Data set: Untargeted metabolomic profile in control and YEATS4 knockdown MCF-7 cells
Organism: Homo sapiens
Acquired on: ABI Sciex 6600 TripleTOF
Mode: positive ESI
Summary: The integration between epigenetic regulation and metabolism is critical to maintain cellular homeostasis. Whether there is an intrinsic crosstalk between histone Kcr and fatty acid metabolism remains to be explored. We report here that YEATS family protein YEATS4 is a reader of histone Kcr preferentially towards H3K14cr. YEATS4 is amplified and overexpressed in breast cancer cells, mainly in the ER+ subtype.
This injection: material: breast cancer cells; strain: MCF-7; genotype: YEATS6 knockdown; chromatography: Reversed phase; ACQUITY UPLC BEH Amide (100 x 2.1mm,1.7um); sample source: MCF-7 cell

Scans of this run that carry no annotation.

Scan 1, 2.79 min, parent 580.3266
580.334	0.18
578.457	0.09
562.329	0.09
522.374	0.09
184.078	0.13
155.075	0.04
144.058	0.04
118.083	0.04
117.946	0.04
105.111	0.04
104.108	1.00
87.970	0.04
67.093	0.04
65.967	0.04

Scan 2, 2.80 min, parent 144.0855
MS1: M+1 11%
144.087	1.00
142.068	0.14
128.056	0.14
127.058	0.54
118.069	0.10
117.073	0.86
116.062	0.19
115.059	0.85
103.063	0.10
91.057	0.60
90.050	0.24
89.045	0.10
77.041	0.10
52.933	0.10

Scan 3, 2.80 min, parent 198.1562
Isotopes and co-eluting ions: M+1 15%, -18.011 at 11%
144.085	0.16
143.077	0.23
128.058	0.16
117.062	0.16
98.978	0.16
96.059	0.08
93.070	0.16
91.056	0.08
74.933	1.00
69.073	0.31
68.051	0.08
60.959	0.16
57.070	0.16
54.988	0.08

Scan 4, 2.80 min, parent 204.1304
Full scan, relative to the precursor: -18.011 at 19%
158.121	0.03
86.098	1.00
69.072	0.12
45.035	0.07
44.051	0.06

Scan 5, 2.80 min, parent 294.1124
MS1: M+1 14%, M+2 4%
256.198	0.03
178.075	0.03
159.056	0.03
137.066	0.03
136.067	1.00
119.038	0.03
113.046	0.04
99.031	0.04
87.044	0.03
86.100	0.11
73.030	0.03

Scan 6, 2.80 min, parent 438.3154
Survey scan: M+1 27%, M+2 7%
420.303	0.38
284.311	0.38
266.295	1.00
216.145	0.25
170.222	0.25
168.966	0.25
145.937	0.13
136.064	0.63
124.028	0.13
104.110	0.25
81.068	0.13
71.054	0.13
69.070	0.25
44.052	0.25

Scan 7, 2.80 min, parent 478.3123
419.281	0.07
337.288	1.00
306.288	0.07
245.240	0.07
241.172	0.07
184.083	0.07
123.120	0.10
95.087	0.07
80.931	0.03
71.083	0.03
67.058	0.03
57.036	0.07
50.070	0.03
44.049	0.03

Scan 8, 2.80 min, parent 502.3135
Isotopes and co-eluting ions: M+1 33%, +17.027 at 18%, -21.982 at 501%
478.355	0.12
459.270	0.15
361.288	1.00
339.312	0.12
337.298	0.12
269.245	0.09
203.188	0.21
136.061	0.21
129.062	0.09
119.092	0.09
79.056	0.09
69.072	0.09
67.055	0.09
44.052	0.09

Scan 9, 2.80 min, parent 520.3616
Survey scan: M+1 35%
520.362	0.30
510.373	0.14
502.353	0.07
337.291	0.02
184.080	1.00
104.110	0.34
86.096	0.03

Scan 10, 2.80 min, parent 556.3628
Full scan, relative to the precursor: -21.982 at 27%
520.362	0.65
502.343	0.15
495.297	0.09
415.336	0.41
324.747	0.06
184.082	1.00
173.028	0.06
136.066	0.06
104.108	0.38
98.986	0.06
86.099	0.09
81.068	0.06
62.061	0.09
44.052	0.15

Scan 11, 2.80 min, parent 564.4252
564.427	0.99
556.320	0.20
546.407	0.29
415.325	0.39
231.737	0.10
216.064	0.10
209.206	0.10
193.024	0.10
184.078	0.83
181.975	0.10
136.071	0.10
117.915	0.10
104.108	1.00
86.103	0.20

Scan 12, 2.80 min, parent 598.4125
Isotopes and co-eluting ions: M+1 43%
598.413	1.00
596.554	0.03
580.402	0.14
564.431	0.04
564.284	0.03
415.345	0.04
362.098	0.07
262.065	0.03
184.080	0.87
136.066	0.03
104.110	0.74
86.098	0.03

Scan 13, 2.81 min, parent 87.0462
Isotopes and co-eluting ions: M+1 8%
87.044	0.15
76.882	0.13
68.962	0.13
66.894	0.13
63.088	0.13
59.044	0.13
57.958	0.13
54.083	0.13
53.916	0.13
52.898	0.31
45.968	0.13
44.052	0.13
43.019	1.00
42.032	0.13

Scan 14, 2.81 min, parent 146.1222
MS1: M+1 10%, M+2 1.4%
87.047	1.00
60.082	0.03
43.019	0.61

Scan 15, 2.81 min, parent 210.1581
123.013	0.16
115.961	0.08
106.085	0.04
97.914	0.04
91.961	0.08
88.079	0.04
87.044	1.00
79.037	0.04
74.933	0.20
60.081	0.04
59.049	0.08
45.034	0.08
44.052	0.04
43.019	0.08

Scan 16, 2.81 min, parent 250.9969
223.982	1.00
213.971	0.07
208.195	0.07
196.974	0.28
191.020	0.07
189.813	0.07
162.984	0.07
160.997	0.07
130.055	0.07
128.112	0.07
120.004	0.07
80.952	0.07
77.040	0.07
59.050	0.14

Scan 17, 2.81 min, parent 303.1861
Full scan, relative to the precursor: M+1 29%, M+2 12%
286.164	0.18
258.161	0.44
257.185	0.18
240.152	0.71
223.131	0.18
182.165	1.00
151.061	0.18
145.108	0.18
135.123	0.18
132.014	0.27
121.109	0.18
97.015	0.27
81.072	0.27
76.026	0.18

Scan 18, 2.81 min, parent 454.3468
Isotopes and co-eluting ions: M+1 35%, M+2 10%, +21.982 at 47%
313.281	1.00
294.295	0.20
265.268	0.08
257.259	0.08
239.238	0.08
184.082	0.08
136.066	0.12
133.064	0.68
111.083	0.08
95.092	0.08
85.104	0.08
71.088	0.08
57.070	0.08
44.052	0.08

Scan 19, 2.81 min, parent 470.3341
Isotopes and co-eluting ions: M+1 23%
452.313	0.13
352.406	0.13
313.284	0.27
294.280	0.13
221.197	0.13
186.083	0.59
185.082	0.56
184.078	1.00
137.071	0.13
136.066	0.33
133.066	0.13
86.099	0.13
71.053	0.07
58.957	0.07

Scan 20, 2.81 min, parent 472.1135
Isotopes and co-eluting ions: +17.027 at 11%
399.098	0.24
243.055	0.24
228.057	0.24
184.076	0.24
183.029	0.24
170.035	0.36
155.033	1.00
151.057	0.48
150.095	0.24
142.033	0.36
140.018	0.36
136.066	0.24
133.071	0.24
105.936	0.12

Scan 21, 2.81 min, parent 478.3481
478.348	0.56
419.278	0.06
337.291	1.00
245.244	0.04
163.024	0.04
147.119	0.04
99.084	0.04
97.101	0.04
95.089	0.04
86.098	0.14
81.069	0.04
69.068	0.04
55.053	0.06
44.050	0.04

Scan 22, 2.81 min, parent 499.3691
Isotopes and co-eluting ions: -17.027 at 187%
499.374	0.80
481.362	0.18
478.345	0.17
337.293	0.17
187.083	0.14
186.083	0.45
185.086	0.43
184.080	1.00
106.115	0.14
105.111	0.30
104.110	0.58
87.102	0.14
86.098	0.07
60.081	0.07

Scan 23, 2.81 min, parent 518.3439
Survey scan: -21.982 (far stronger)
518.338	0.53
508.362	0.63
500.345	0.10
490.339	0.16
459.267	0.89
457.222	0.10
367.332	0.16
313.279	0.16
258.119	0.07
184.082	0.95
146.986	0.10
136.066	0.13
104.111	1.00
86.098	0.10

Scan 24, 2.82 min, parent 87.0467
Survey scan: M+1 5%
84.099	0.16
74.104	0.16
70.906	0.14
70.068	0.33
68.949	0.14
65.015	0.14
61.931	0.14
58.053	0.14
55.981	0.14
55.041	0.14
48.053	0.14
46.932	0.14
43.940	0.14
43.020	1.00

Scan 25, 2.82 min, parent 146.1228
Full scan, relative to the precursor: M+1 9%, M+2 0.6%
87.046	1.00
60.083	0.03
43.019	0.67

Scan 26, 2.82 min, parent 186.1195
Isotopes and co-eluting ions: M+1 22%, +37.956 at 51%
144.058	0.04
140.108	0.04
119.075	0.04
103.958	0.04
88.919	0.04
87.046	1.00
86.104	0.07
84.048	0.04
69.068	0.07
63.903	0.04
58.066	0.04
57.068	0.04
44.052	0.07
43.021	0.07

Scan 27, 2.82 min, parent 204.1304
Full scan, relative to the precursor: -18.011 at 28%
86.099	1.00
69.070	0.12
45.035	0.04
44.050	0.04

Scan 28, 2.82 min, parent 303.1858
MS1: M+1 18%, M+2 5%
258.164	0.47
257.178	0.18
240.149	1.00
223.122	0.22
205.110	0.22
182.163	0.97
163.119	0.18
137.046	0.18
97.016	0.18
86.098	0.65
85.068	0.13
81.073	0.18
79.056	0.13
69.070	0.13

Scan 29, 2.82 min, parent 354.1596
293.144	0.39
292.153	0.29
281.142	0.39
275.128	0.48
263.126	0.29
225.093	0.48
182.157	0.19
181.106	0.19
163.092	0.39
159.098	0.19
152.075	0.99
150.057	1.00
136.080	0.19
130.066	0.48

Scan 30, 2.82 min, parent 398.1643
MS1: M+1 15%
398.161	0.13
345.781	0.06
227.076	0.06
136.067	1.00
130.071	0.10
110.107	0.03
105.071	0.03
98.039	0.03
97.030	0.06
95.880	0.03
87.030	0.03
86.881	0.03
85.030	0.06
70.002	0.03

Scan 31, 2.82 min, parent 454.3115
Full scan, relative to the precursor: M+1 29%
313.286	1.00
257.252	0.08
184.080	0.08
173.065	0.06
133.061	0.13
109.102	0.04
87.058	0.04
85.103	0.04
83.087	0.04
81.073	0.04
71.087	0.04
69.072	0.04
57.076	0.04
44.050	0.04

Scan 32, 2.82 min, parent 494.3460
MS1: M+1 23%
494.344	0.06
184.080	1.00
104.111	0.10

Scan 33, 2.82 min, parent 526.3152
494.344	0.18
476.337	0.07
385.291	0.11
184.080	1.00
104.111	0.10
86.100	0.02

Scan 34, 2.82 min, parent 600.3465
600.343	1.00
526.403	0.07
385.283	0.11
370.176	0.05
362.382	0.05
362.096	0.40
344.079	0.13
314.292	0.05
285.012	0.05
266.105	0.09
262.065	0.12
184.083	0.05
104.112	0.05
86.099	0.05

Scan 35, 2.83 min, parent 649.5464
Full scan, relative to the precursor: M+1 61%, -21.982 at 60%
600.347	1.00
262.055	0.24
184.082	0.24
145.104	0.24
135.118	0.24
133.103	0.36
121.109	0.24
119.095	0.24
113.097	0.24
95.091	0.24
91.057	0.24
83.094	0.24
81.074	0.24
67.055	0.24

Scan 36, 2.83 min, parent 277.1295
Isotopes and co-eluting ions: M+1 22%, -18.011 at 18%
231.124	0.11
188.079	0.45
170.064	0.25
169.090	0.05
168.090	0.05
160.085	0.04
159.100	1.00
146.064	0.33
144.085	0.06
132.085	0.37
130.069	0.46
118.072	0.05
115.055	0.04
88.042	0.04

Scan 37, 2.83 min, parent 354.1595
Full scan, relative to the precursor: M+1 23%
293.129	0.29
292.155	0.34
281.139	0.33
275.128	0.57
267.126	0.29
249.111	0.48
225.093	0.60
163.088	0.58
159.098	0.41
152.076	0.66
150.057	1.00
146.064	0.17
134.068	0.29
130.069	0.90

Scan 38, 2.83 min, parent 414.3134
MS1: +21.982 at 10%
268.236	0.11
211.217	0.19
187.076	0.11
152.036	0.08
147.080	1.00
136.064	0.41
130.053	0.60
129.071	0.08
102.058	0.08
101.073	0.15
85.032	0.11
84.050	0.15
57.072	0.08
56.048	0.08

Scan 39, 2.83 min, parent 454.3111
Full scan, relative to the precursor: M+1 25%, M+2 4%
313.284	1.00
282.293	0.05
239.244	0.05
184.074	0.06
147.082	0.05
133.064	0.05
113.135	0.03
109.105	0.03
101.072	0.03
95.091	0.05
83.086	0.03
71.087	0.06
57.072	0.03
44.049	0.03

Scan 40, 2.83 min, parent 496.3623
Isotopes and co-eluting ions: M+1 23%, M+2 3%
496.361	0.51
478.349	0.11
184.080	1.00
104.110	0.65
86.099	0.03

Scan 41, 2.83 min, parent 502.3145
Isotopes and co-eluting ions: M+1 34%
496.364	0.94
478.349	0.27
361.283	0.10
313.286	0.02
203.188	0.03
184.080	1.00
104.110	0.50
86.099	0.02

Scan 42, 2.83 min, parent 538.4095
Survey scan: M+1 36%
538.411	0.98
520.391	0.21
361.294	0.46
343.037	0.06
283.058	0.09
281.057	0.15
258.116	0.06
203.192	0.09
186.085	0.06
184.082	1.00
147.070	0.06
136.064	0.09
105.113	0.09
104.108	0.75

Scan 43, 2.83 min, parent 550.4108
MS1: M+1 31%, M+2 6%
550.412	1.00
538.414	0.03
532.395	0.17
258.121	0.02
184.080	0.86
125.005	0.02
104.110	0.77
86.098	0.03

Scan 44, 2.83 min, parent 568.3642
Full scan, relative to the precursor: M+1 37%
568.364	0.41
550.409	1.00
532.379	0.16
258.116	0.08
184.082	0.62
125.000	0.05
107.086	0.03
106.049	0.03
104.110	0.53
89.069	0.03
86.094	0.05
84.885	0.03
71.009	0.03
51.968	0.03

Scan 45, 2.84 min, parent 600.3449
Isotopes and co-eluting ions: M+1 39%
600.343	1.00
568.371	0.09
362.104	0.40
361.101	0.06
344.084	0.13
339.302	0.07
266.114	0.04
262.062	0.15
208.091	0.04
182.089	0.04
166.067	0.04
104.111	0.07
95.091	0.04
86.100	0.04

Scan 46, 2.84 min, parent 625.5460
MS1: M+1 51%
625.539	1.00
600.353	0.16
341.319	0.10
339.304	0.45
269.236	0.06
233.168	0.19
203.182	0.08
123.122	0.06
121.106	0.08
95.088	0.10
93.072	0.04
91.057	0.08
83.087	0.04
81.074	0.04

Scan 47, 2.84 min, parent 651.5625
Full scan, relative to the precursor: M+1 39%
651.559	1.00
625.543	0.22
339.302	0.05
175.160	0.04
159.120	0.04
147.126	0.04
133.105	0.04
131.094	0.04
121.103	0.04
119.090	0.07
105.071	0.05
95.087	0.04
85.106	0.04
57.070	0.04

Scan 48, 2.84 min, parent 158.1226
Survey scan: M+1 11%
149.115	0.33
130.071	1.00
114.072	1.00
112.059	0.33
103.055	0.33
86.098	0.33
74.932	0.67
72.044	0.33
70.069	0.33
69.072	0.33
43.961	0.29
43.029	0.29
41.039	0.67
40.030	0.29

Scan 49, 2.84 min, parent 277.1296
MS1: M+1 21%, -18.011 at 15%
231.117	0.12
188.078	0.43
187.093	0.05
185.114	0.05
170.066	0.19
168.087	0.04
160.083	0.04
159.096	1.00
146.064	0.34
144.087	0.08
142.070	0.07
132.085	0.31
130.069	0.53
118.069	0.06

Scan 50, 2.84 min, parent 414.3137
231.119	0.22
204.110	0.13
188.075	0.22
187.074	0.18
169.067	0.13
160.078	0.18
159.096	0.33
147.078	0.87
136.066	0.28
132.087	0.13
130.052	1.00
102.058	0.13
101.073	0.18
84.046	0.18

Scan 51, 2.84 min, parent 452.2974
311.272	1.00
280.270	0.03
237.225	0.03
219.218	0.03
163.153	0.03
149.141	0.03
147.080	0.03
137.135	0.03
123.122	0.04
121.101	0.04
83.087	0.03
81.072	0.03
57.069	0.02
44.052	0.03

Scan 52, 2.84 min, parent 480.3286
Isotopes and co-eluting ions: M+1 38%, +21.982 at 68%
339.301	1.00
308.301	0.04
265.261	0.04
184.081	0.09
83.087	0.03
44.051	0.03

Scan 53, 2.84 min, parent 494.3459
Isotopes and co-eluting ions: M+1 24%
494.343	0.31
476.334	0.09
184.081	1.00
104.109	0.49
86.099	0.03

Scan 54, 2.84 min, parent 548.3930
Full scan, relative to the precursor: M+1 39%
548.393	0.15
530.386	0.03
494.349	0.47
476.331	0.11
311.269	0.03
258.121	0.02
184.081	1.00
104.109	0.54

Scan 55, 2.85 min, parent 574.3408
574.343	1.00
556.336	0.06
548.393	0.08
530.370	0.02
516.336	0.02
313.288	0.13
264.066	0.04
262.062	0.65
184.079	0.07
182.090	0.05
112.898	0.02
104.109	0.46
86.098	0.07

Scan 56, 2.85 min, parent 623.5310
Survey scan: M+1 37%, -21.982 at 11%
623.530	1.00
574.336	0.26
313.283	0.07
262.064	0.07
239.244	0.05
233.162	0.05
135.121	0.07
105.074	0.05
97.103	0.05
95.088	0.05
91.056	0.05
81.072	0.05
67.056	0.05
57.070	0.07

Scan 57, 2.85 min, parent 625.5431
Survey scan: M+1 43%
625.539	1.00
623.530	0.21
361.104	0.06
341.318	0.06
339.299	0.34
269.238	0.06
213.172	0.06
203.184	0.08
135.118	0.06
109.107	0.04
105.074	0.04
95.088	0.06
83.089	0.04
81.072	0.04

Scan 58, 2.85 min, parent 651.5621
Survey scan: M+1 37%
651.562	1.00
625.539	0.41
593.660	0.06
339.301	0.08
265.275	0.06
260.136	0.06
234.150	0.08
233.160	0.06
174.159	0.06
126.956	0.03
123.120	0.08
81.072	0.06
67.055	0.06
66.931	0.06

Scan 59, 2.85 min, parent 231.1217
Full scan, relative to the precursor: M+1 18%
159.103	0.75
142.075	0.50
140.027	0.25
135.830	0.25
132.085	1.00
130.069	0.25
117.898	0.25
115.058	0.50
112.022	0.25
110.116	0.25
79.055	0.25
78.046	0.25
69.074	0.25
48.981	0.25

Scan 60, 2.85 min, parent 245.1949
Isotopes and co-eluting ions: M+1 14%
142.036	0.05
132.101	0.03
113.039	0.41
97.030	0.03
96.014	0.06
86.098	1.00
73.029	0.03
70.035	0.03
44.050	0.05

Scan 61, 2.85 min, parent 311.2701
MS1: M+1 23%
199.090	0.40
149.100	0.40
136.066	1.00
112.964	0.40
110.072	0.40
86.098	0.40
84.050	0.20
83.094	0.20
81.069	0.20
69.072	0.20
59.063	0.20
57.071	0.60
55.943	0.20
55.056	0.40

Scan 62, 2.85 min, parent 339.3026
314.025	0.67
111.121	0.67
97.065	0.67
95.092	0.67
93.073	0.33
90.879	0.33
83.089	1.00
81.072	0.67
71.084	0.33
69.076	0.67
67.055	0.33
57.075	0.33
55.058	0.33
41.037	0.33

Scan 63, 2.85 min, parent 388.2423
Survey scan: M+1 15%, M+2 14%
388.240	0.32
354.194	0.19
285.223	0.26
280.176	0.13
268.181	1.00
251.162	0.32
240.206	0.19
210.197	0.75
179.056	0.19
129.060	0.26
111.049	0.13
101.063	0.13
97.015	0.13
57.071	0.19

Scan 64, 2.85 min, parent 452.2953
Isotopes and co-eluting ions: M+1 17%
311.269	1.00
237.235	0.03
121.103	0.03
111.117	0.02
97.103	0.02
95.089	0.03
83.085	0.02
44.051	0.03

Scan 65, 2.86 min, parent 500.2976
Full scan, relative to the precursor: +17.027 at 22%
359.271	1.00
201.176	0.14
184.079	0.88
119.090	0.09
117.073	0.14
109.104	0.09
107.089	0.09
104.109	0.14
101.134	0.09
95.088	0.09
93.077	0.09
91.056	0.09
79.059	0.09
44.049	0.14

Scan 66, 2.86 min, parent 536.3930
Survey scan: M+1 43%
536.387	0.94
518.385	0.20
503.118	0.12
415.049	0.23
395.378	0.09
341.028	0.15
281.068	0.47
258.121	0.09
221.094	0.09
184.079	1.00
147.068	0.15
104.109	0.52
86.098	0.09
62.061	0.06

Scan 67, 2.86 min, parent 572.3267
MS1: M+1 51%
572.321	1.00
554.313	0.07
536.404	0.15
518.376	0.07
362.101	0.04
311.272	0.07
281.068	0.07
262.060	0.43
202.988	0.04
184.078	0.09
136.066	0.11
104.112	0.19
86.098	0.07
60.082	0.02

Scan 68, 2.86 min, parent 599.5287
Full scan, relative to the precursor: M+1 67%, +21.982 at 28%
599.537	1.00
572.328	0.28
367.297	0.23
362.106	0.17
361.096	0.17
313.283	0.75
262.057	0.17
95.091	0.23
91.056	0.11
89.063	0.11
83.089	0.11
81.073	0.17
71.089	0.11
57.072	0.11

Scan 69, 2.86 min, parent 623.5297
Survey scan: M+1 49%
623.533	1.00
599.534	0.14
599.338	0.06
339.312	0.08
313.283	0.10
131.084	0.04
123.122	0.04
119.090	0.04
95.091	0.06
93.073	0.06
85.104	0.04
81.071	0.04
67.054	0.04
57.071	0.04

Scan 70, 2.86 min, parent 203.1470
190.135	0.67
181.780	0.33
157.087	0.67
155.950	0.33
148.829	0.29
148.144	0.29
132.048	1.00
130.069	1.00
118.074	0.33
106.014	0.33
95.102	0.33
86.100	0.67
62.934	0.33
44.017	0.33

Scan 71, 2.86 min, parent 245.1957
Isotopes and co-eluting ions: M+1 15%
142.038	0.03
132.108	0.03
113.037	0.28
86.099	1.00
70.029	0.04
69.072	0.06
57.036	0.03
44.050	0.06
41.041	0.03

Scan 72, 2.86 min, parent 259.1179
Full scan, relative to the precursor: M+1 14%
233.166	0.67
183.086	0.33
176.993	0.33
169.074	0.33
168.061	0.33
149.185	0.33
140.077	0.33
132.069	0.33
113.031	0.33
112.018	0.33
110.066	0.33
97.008	0.33
86.100	1.00
52.935	0.33

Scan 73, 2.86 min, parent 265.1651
223.979	0.31
196.972	0.13
178.077	0.07
136.064	1.00
121.103	0.03
120.084	0.28
100.991	0.03
85.015	0.03
84.048	0.03
82.068	0.03
72.082	0.57
60.998	0.03
56.051	0.03
55.054	0.10

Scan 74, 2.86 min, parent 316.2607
256.111	0.40
153.055	0.20
152.071	0.20
149.943	0.20
136.071	0.20
134.987	0.20
120.081	0.20
93.076	0.20
85.032	1.00
81.059	0.20
72.079	0.40
67.055	0.40
66.014	0.20
55.054	0.20

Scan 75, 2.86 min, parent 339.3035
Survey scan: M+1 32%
149.132	0.67
109.105	0.67
95.088	1.00
93.073	0.67
83.086	1.00
81.073	0.33
79.055	0.67
71.092	0.33
69.069	1.00
67.055	0.67
57.069	0.67
55.053	0.33
43.055	0.33
41.039	0.33

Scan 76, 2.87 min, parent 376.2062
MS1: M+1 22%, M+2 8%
203.148	0.09
174.064	0.03
146.067	0.09
104.054	0.10
98.060	0.02
86.099	1.00
69.070	0.04
61.011	0.02

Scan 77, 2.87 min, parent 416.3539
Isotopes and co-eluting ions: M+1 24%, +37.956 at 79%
416.359	0.62
339.265	0.24
203.150	0.16
145.057	0.24
136.066	0.16
129.055	0.16
101.061	0.08
98.043	0.08
86.099	1.00
85.030	0.82
71.083	0.08
60.983	0.08
60.083	0.16
41.041	0.08

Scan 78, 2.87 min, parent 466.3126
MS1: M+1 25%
416.350	0.19
325.284	0.62
184.080	1.00
181.106	0.06
180.954	0.06
179.112	0.06
157.862	0.06
154.139	0.06
129.065	0.06
104.108	0.19
86.099	0.13
80.948	0.06
71.071	0.06
55.902	0.06

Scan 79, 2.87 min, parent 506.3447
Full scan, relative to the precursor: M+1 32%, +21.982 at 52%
365.325	0.97
347.314	0.22
259.036	0.22
184.080	0.33
177.165	0.22
141.085	0.11
137.878	0.11
121.108	0.22
104.108	0.33
97.049	0.11
95.085	0.22
86.098	0.11
62.062	0.22
44.052	1.00

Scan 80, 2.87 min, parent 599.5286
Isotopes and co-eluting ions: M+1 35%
599.534	1.00
365.320	0.13
363.099	0.19
362.093	0.13
313.296	0.52
203.188	0.19
161.911	0.13
133.110	0.13
131.086	0.06
123.117	0.06
120.145	0.13
119.090	0.06
104.111	0.19
91.055	0.06

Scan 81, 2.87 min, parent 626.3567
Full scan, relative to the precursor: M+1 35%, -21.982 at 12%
626.351	1.00
608.452	0.08
599.537	0.16
599.372	0.08
495.416	0.08
362.098	0.62
344.084	0.12
340.296	0.12
313.291	0.08
285.019	0.08
266.100	0.08
234.159	0.16
133.100	0.08
121.106	0.04

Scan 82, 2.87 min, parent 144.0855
144.089	0.60
127.061	0.60
117.077	0.40
116.059	0.40
115.058	1.00
103.065	0.20
102.046	0.20
98.045	0.20
91.060	0.60
70.067	0.40
63.022	0.20
58.982	0.20
44.935	0.20
43.055	0.20

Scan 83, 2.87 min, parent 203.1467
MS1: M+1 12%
132.048	1.00
130.068	0.28
119.066	0.09
118.877	0.09
117.079	0.09
115.059	0.09
108.863	0.09
91.059	0.09
88.081	0.09
86.099	0.46
85.032	0.09
70.066	0.09
69.074	0.28
44.052	0.18

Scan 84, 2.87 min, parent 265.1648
247.098	0.10
244.092	0.10
223.984	0.47
196.974	0.10
166.092	0.10
136.066	0.91
120.089	0.15
114.059	0.10
80.049	0.05
76.023	0.05
72.082	1.00
61.008	0.05
56.050	0.05
55.054	0.20

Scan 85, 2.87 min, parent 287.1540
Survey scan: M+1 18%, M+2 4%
146.069	0.14
136.071	0.07
135.082	0.07
123.064	0.14
121.974	0.07
111.120	0.07
104.052	0.21
101.882	0.07
86.100	1.00
81.042	0.07
72.081	0.07
69.076	0.07
60.948	0.07
56.054	0.07

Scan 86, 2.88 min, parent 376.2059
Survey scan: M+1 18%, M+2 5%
203.148	0.07
174.066	0.03
146.069	0.09
104.055	0.09
98.064	0.04
86.099	1.00
69.070	0.03
61.012	0.03
56.049	0.02

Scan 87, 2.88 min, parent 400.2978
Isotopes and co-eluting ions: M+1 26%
240.252	0.11
211.213	0.22
173.064	0.16
146.067	0.16
133.064	1.00
104.059	0.11
98.063	0.11
87.057	0.22
86.099	0.86
71.087	0.11
69.072	0.05
59.035	0.05
57.071	0.05
44.047	0.05

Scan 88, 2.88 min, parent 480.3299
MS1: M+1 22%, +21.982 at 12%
339.304	1.00
308.308	0.03
265.259	0.03
216.073	0.03
184.080	0.02
155.014	0.03
62.061	0.07
44.050	0.22

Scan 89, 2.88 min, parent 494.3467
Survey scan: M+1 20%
494.346	0.39
476.331	0.09
339.302	0.03
311.269	0.02
184.080	1.00
104.110	0.67
86.099	0.04

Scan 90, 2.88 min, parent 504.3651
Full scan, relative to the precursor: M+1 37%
504.358	0.17
494.340	1.00
476.334	0.30
461.281	0.37
443.275	0.05
363.308	0.11
311.272	0.07
258.128	0.05
184.080	0.97
125.008	0.03
104.111	0.46
86.099	0.08
62.061	0.03
44.052	0.03

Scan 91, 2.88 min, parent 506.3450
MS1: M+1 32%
504.377	0.22
488.325	0.22
461.293	0.33
445.295	0.22
365.322	1.00
173.027	0.22
151.055	0.22
104.105	0.22
95.092	0.11
92.875	0.11
86.057	0.11
79.060	0.11
62.065	0.22
44.051	0.44
